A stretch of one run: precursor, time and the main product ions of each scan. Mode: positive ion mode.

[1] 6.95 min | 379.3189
86.0960 : 4 | 109.1012 : 4 | 111.1190 : 4 | 205.1944 : 4 | 295.1943 : 20 | 296.1988 : 4 | 313.2073 : 19 | 314.2084 : 6 | 331.2147 : 10 | 332.2245 : 4 | 377.1644 : 4 | 379.3192 : 100

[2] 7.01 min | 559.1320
120.9687 : 11 | 133.1010 : 4 | 140.0690 : 4 | 164.0079 : 15 | 225.0592 : 5 | 281.1681 : 4 | 287.0136 : 4 | 301.0649 : 5 | 301.2129 : 8 | 302.2130 : 4 | 337.2343 : 6 | 356.0764 : 4 | 357.0679 : 7 | 415.2496 : 5 | 465.3755 : 4 | 557.2516 : 16 | 557.3584 : 6 | 559.1287 : 100

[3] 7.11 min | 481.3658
95.0842 : 2 | 98.9840 : 1 | 133.1010 : 1 | 140.0678 : 2 | 153.9918 : 1 | 169.0181 : 1 | 194.0242 : 1 | 221.1123 : 1 | 227.1031 : 2 | 240.9083 : 1 | 252.9305 : 1 | 313.2745 : 8 | 417.0689 : 1 | 449.3351 : 1 | 478.3432 : 1 | 479.1935 : 1 | 479.3499 : 7 | 481.3649 : 100

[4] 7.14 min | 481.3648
98.9885 : 3 | 109.1007 : 2 | 169.0079 : 2 | 179.0349 : 3 | 203.0673 : 2 | 227.1049 : 5 | 311.2546 : 3 | 313.2727 : 16 | 446.3779 : 2 | 479.3509 : 11 | 481.3633 : 100

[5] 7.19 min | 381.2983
131.0007 : 29 | 142.9996 : 41 | 152.9987 : 31 | 167.0123 : 26 | 167.0379 : 32 | 169.0043 : 29 | 170.9945 : 75 | 172.9908 : 26 | 174.9899 : 68 | 176.9872 : 26 | 181.0505 : 29 | 184.9870 : 40 | 185.0105 : 100 | 186.9841 : 29 | 187.0076 : 48 | 189.0057 : 85 | 191.0024 : 36 | 199.0019 : 56 | 199.0267 : 68 | 200.9978 : 26 | 203.0213 : 27 | 381.2977 : 34

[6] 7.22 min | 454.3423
98.9864 : 1 | 149.0979 : 1 | 155.0120 : 2 | 165.0911 : 1 | 170.9952 : 1 | 172.0500 : 20 | 173.0517 : 3 | 174.0623 : 1 | 190.0592 : 2 | 213.0908 : 4 | 214.0930 : 1 | 305.2816 : 11 | 306.2876 : 2 | 307.2898 : 1 | 329.1820 : 1 | 454.3416 : 100

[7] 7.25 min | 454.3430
98.9828 : 2 | 107.0871 : 2 | 123.1181 : 2 | 133.9310 : 2 | 155.0097 : 4 | 160.9884 : 2 | 172.0490 : 19 | 173.0568 : 3 | 175.0023 : 3 | 181.0261 : 2 | 191.1786 : 3 | 213.0865 : 2 | 305.2806 : 15 | 306.2817 : 4 | 325.1711 : 2 | 329.1806 : 2 | 454.3417 : 100

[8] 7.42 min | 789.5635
358.2844 : 2 | 387.2506 : 4 | 397.2690 : 6 | 398.2783 : 2 | 415.2781 : 5 | 416.2960 : 2 | 562.4011 : 2 | 786.5162 : 2 | 787.4493 : 3 | 787.5010 : 3 | 787.5464 : 6 | 789.5606 : 100

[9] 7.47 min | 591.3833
204.0470 : 6 | 206.0645 : 100 | 207.0663 : 10 | 208.0629 : 6 | 234.0596 : 4 | 307.0751 : 32 | 308.0762 : 7 | 309.3282 : 5 | 310.3115 : 21 | 311.3185 : 4 | 321.0884 : 4 | 327.3359 : 6 | 470.3480 : 80 | 471.3479 : 36 | 472.3436 : 8 | 498.3380 : 7 | 557.4684 : 3 | 573.3726 : 18 | 574.3747 : 12 | 588.4576 : 3 | 589.4417 : 5 | 591.3853 : 18

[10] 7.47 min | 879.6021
414.2976 : 1 | 520.4277 : 1 | 536.4999 : 1 | 877.5822 : 5 | 879.5997 : 100

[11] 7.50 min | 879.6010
161.1317 : 3 | 175.1496 : 3 | 215.1750 : 2 | 311.3005 : 2 | 357.2792 : 12 | 358.2826 : 6 | 502.4174 : 7 | 519.4324 : 8 | 520.4304 : 5 | 603.4050 : 4 | 603.4488 : 2 | 875.5785 : 2 | 877.5866 : 7 | 879.6039 : 100

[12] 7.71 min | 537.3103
142.0269 : 3 | 147.1160 : 1 | 184.1660 : 2 | 218.0333 : 2 | 256.2700 : 2 | 267.0016 : 1 | 281.3006 : 3 | 282.2791 : 17 | 283.2832 : 5 | 299.3059 : 5 | 311.2896 : 1 | 437.2752 : 1 | 534.2787 : 1 | 535.2690 : 7 | 535.3627 : 1 | 537.3103 : 100

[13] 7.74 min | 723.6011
495.2677 : 2 | 551.3237 : 3 | 607.3930 : 2 | 685.4348 : 43 | 686.4396 : 12 | 687.4438 : 2 | 720.5286 : 4 | 721.5259 : 3 | 723.6011 : 100

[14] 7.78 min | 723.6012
495.2678 : 5 | 551.3389 : 4 | 607.3889 : 6 | 608.4037 : 4 | 663.4517 : 3 | 685.4355 : 100 | 686.4398 : 28 | 687.4417 : 9 | 721.4352 : 4 | 721.4792 : 4 | 721.5211 : 5 | 723.6008 : 48

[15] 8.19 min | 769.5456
115.0751 : 2 | 175.1370 : 2 | 179.0005 : 3 | 196.9848 : 2 | 313.2745 : 2 | 357.2795 : 2 | 411.2762 : 2 | 598.4529 : 3 | 599.4637 : 3 | 601.4756 : 2 | 689.4510 : 2 | 726.4250 : 2 | 766.5492 : 2 | 767.4965 : 2 | 767.5460 : 2 | 769.5430 : 100

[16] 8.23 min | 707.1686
223.0648 : 4 | 225.0593 : 2 | 277.2136 : 2 | 283.0483 : 2 | 285.0089 : 2 | 286.0113 : 2 | 287.0078 : 2 | 299.0656 : 3 | 300.0632 : 2 | 301.0605 : 2 | 337.2545 : 2 | 342.0171 : 2 | 343.0156 : 2 | 355.0694 : 6 | 356.0731 : 5 | 357.0677 : 8 | 358.0674 : 2 | 361.0285 : 2 | 431.0870 : 2 | 580.4864 : 2 | 705.5438 : 18 | 707.1696 : 100

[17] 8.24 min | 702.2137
73.0470 : 12 | 207.0324 : 15 | 223.0639 : 59 | 224.0646 : 12 | 225.0447 : 15 | 267.0001 : 25 | 281.0514 : 36 | 285.0108 : 22 | 297.0830 : 10 | 299.0621 : 42 | 300.0628 : 16 | 341.0185 : 41 | 342.0207 : 13 | 343.0126 : 13 | 355.0702 : 100 | 356.0706 : 42 | 357.0677 : 26 | 359.0295 : 35 | 360.0293 : 13 | 371.1030 : 31 | 372.1022 : 14 | 429.0871 : 32

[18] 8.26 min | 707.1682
218.0484 : 3 | 223.0657 : 3 | 225.0604 : 2 | 268.0020 : 2 | 277.2149 : 3 | 281.0509 : 3 | 283.0529 : 2 | 287.0091 : 2 | 355.0712 : 3 | 356.0728 : 4 | 357.0695 : 6 | 358.0709 : 2 | 361.0246 : 3 | 431.0879 : 2 | 524.5012 : 4 | 525.5034 : 3 | 542.5073 : 2 | 703.5370 : 2 | 704.5317 : 2 | 705.4686 : 3 | 705.5405 : 6 | 707.1697 : 100

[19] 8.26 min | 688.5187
109.1026 : 7 | 160.0444 : 12 | 179.0377 : 35 | 196.0635 : 28 | 252.2682 : 14 | 264.2701 : 100 | 265.2720 : 19 | 282.2804 : 22 | 414.2977 : 9 | 475.4500 : 9 | 492.4826 : 10 | 506.4908 : 16 | 507.4987 : 6 | 566.4605 : 12 | 580.4998 : 13 | 594.4538 : 15 | 595.4545 : 6 | 612.4586 : 6 | 652.4918 : 7 | 668.5471 : 10 | 685.4366 : 25 | 686.4376 : 15

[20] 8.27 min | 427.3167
109.1019 : 6 | 119.0870 : 7 | 121.1021 : 13 | 137.0566 : 7 | 139.1323 : 5 | 149.1339 : 10 | 159.1151 : 5 | 165.0898 : 9 | 189.1642 : 6 | 203.1098 : 6 | 219.1778 : 5 | 227.1830 : 5 | 293.1748 : 6 | 414.4134 : 7 | 425.2160 : 6 | 425.2536 : 6 | 425.2970 : 6 | 425.3683 : 6 | 427.3159 : 100

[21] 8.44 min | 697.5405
262.2536 : 4 | 321.2397 : 23 | 323.2560 : 24 | 324.2620 : 7 | 337.2414 : 4 | 339.2436 : 2 | 341.2827 : 5 | 357.2736 : 2 | 397.2722 : 26 | 398.2759 : 6 | 399.2798 : 3 | 416.3171 : 11 | 417.3169 : 2 | 522.5228 : 10 | 523.5289 : 4 | 552.5280 : 2 | 553.5436 : 5 | 677.5101 : 2 | 694.5047 : 7 | 695.4115 : 2 | 695.5215 : 58 | 697.5349 : 100

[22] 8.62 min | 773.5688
179.0018 : 8 | 194.9989 : 4 | 197.0129 : 5 | 299.0640 : 4 | 355.0712 : 6 | 357.2815 : 8 | 358.2826 : 5 | 359.3014 : 5 | 413.1993 : 7 | 415.2788 : 12 | 416.2819 : 4 | 431.2171 : 6 | 707.5432 : 4 | 729.4606 : 5 | 731.4561 : 8 | 769.6711 : 5 | 770.4960 : 4 | 770.5913 : 4 | 770.6761 : 14 | 771.5045 : 8 | 771.6769 : 5 | 773.5651 : 100

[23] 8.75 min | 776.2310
149.0450 : 10 | 223.0642 : 28 | 225.0461 : 7 | 266.9983 : 9 | 281.0514 : 26 | 285.0118 : 10 | 297.0824 : 13 | 299.0634 : 28 | 300.0624 : 12 | 341.0195 : 20 | 342.0202 : 6 | 355.0703 : 100 | 356.0718 : 37 | 357.0673 : 25 | 358.0710 : 6 | 359.0277 : 21 | 360.0334 : 6 | 371.1005 : 34 | 372.1026 : 11 | 429.0862 : 24 | 430.0916 : 13 | 445.1193 : 7

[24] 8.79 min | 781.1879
147.0678 : 3 | 149.0445 : 3 | 195.0947 : 3 | 223.0623 : 6 | 224.0675 : 3 | 281.0531 : 6 | 283.0453 : 4 | 299.0649 : 4 | 301.0613 : 4 | 355.0697 : 10 | 356.0750 : 8 | 357.0688 : 8 | 358.0728 : 3 | 359.0291 : 5 | 371.0979 : 3 | 372.0994 : 5 | 373.0956 : 4 | 374.0956 : 4 | 613.3422 : 3 | 777.5504 : 3 | 779.5422 : 3 | 781.1859 : 100

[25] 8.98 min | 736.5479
339.2650 : 2 | 379.2543 : 2 | 414.2989 : 3 | 454.2935 : 73 | 455.2974 : 24 | 456.3018 : 5 | 495.2631 : 3 | 567.3237 : 3 | 569.3203 : 4 | 623.3787 : 4 | 661.5126 : 3 | 733.5151 : 5 | 733.6833 : 3 | 734.5317 : 20 | 734.9929 : 3 | 736.5463 : 100

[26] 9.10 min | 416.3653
123.0803 : 3 | 150.0681 : 24 | 151.0757 : 100 | 152.0807 : 12 | 177.0913 : 8 | 191.1069 : 22 | 192.1107 : 4 | 416.3654 : 29

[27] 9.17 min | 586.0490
145.1006 : 5 | 184.1696 : 4 | 287.9456 : 4 | 393.9745 : 8 | 455.9857 : 8 | 475.9966 : 14 | 494.0060 : 5 | 558.0160 : 100 | 559.0219 : 12 | 586.0477 : 38

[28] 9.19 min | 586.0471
157.1025 : 6 | 226.9162 : 3 | 309.9495 : 3 | 393.9725 : 7 | 455.9890 : 11 | 475.9926 : 15 | 558.0149 : 100 | 559.0260 : 12 | 586.0471 : 31

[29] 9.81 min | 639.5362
109.1023 : 7 | 145.1033 : 7 | 147.1166 : 6 | 159.1187 : 10 | 161.1323 : 10 | 175.1458 : 7 | 189.1653 : 6 | 195.1395 : 11 | 215.1820 : 16 | 229.1928 : 7 | 243.2119 : 9 | 244.2152 : 6 | 249.1882 : 6 | 261.1866 : 15 | 275.2001 : 5 | 308.2966 : 9 | 321.2563 : 6 | 355.2674 : 11 | 356.2644 : 6 | 357.2787 : 100 | 358.2824 : 43 | 637.5347 : 6
